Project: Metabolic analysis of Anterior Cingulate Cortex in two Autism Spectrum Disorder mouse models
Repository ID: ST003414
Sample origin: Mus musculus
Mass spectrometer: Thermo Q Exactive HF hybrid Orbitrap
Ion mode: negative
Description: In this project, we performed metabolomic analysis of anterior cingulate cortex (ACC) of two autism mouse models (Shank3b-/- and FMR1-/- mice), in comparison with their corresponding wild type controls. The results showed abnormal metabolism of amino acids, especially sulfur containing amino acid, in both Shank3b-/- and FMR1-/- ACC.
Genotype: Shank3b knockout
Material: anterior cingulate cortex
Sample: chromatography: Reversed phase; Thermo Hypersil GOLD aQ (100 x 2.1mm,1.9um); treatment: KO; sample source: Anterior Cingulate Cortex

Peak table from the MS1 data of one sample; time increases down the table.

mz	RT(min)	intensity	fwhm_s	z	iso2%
313.2392	14.00	5.3e5	6	-	-
535.3869	14.00	2.0e5	4	-	-
619.4443	14.00	1.9e5	3	-	-
397.1698	14.00	1.6e5	3	-	-
115.9161	14.00	1.3e5	12	-	-
669.4574	14.00	1.2e5	5	-	-
283.2285	14.02	6.6e5	6	-	-
315.2550	14.02	3.2e5	4	-	-
284.2238	14.02	2.8e5	4	-	-
375.0949	14.02	1.5e5	4	-	-
508.1363	14.02	1.4e5	31	-	-
263.2021	14.04	3.6e5	5	-	-
591.4136	14.04	2.8e5	4	-	-
225.2230	14.04	2.2e5	5	-	-
445.1743	14.04	1.1e5	24	-	-
381.0790	14.05	4.7e5	6	-	-
383.1937	14.05	3.3e5	10	-	-
305.1802	14.05	2.3e5	4	-	-
321.2439	14.05	1.5e5	5	-	-
321.0911	14.05	1.3e5	12	-	-
235.1710	14.05	1.2e5	6	-	-
267.0145	14.05	1.1e5	29	-	-
301.1669	14.07	9.5e5	5	1	-
421.2269	14.07	4.6e5	4	-	-
381.3402	14.07	2.7e5	6	-	-
361.1882	14.07	2.4e5	5	-	-
148.0283	14.07	2.3e5	124	-	-
395.1548	14.07	1.2e5	7	-	-
163.8409	14.08	1.3e5	34	-	-
666.0614	14.08	1.3e5	6	-	-
498.1540	14.10	1.0e6	31	1	13
287.2236	14.10	7.5e5	5	-	-
321.2209	14.10	4.2e5	4	-	-
371.3175	14.10	1.8e5	4	-	-
526.3165	14.10	1.4e5	4	-	-
495.1581	14.10	1.0e5	4	-	-
321.2109	14.11	5.0e5	4	-	-
360.2225	14.11	3.8e5	5	-	-
325.2755	14.11	2.4e5	10	-	-
119.9248	14.11	1.9e5	128	-	-
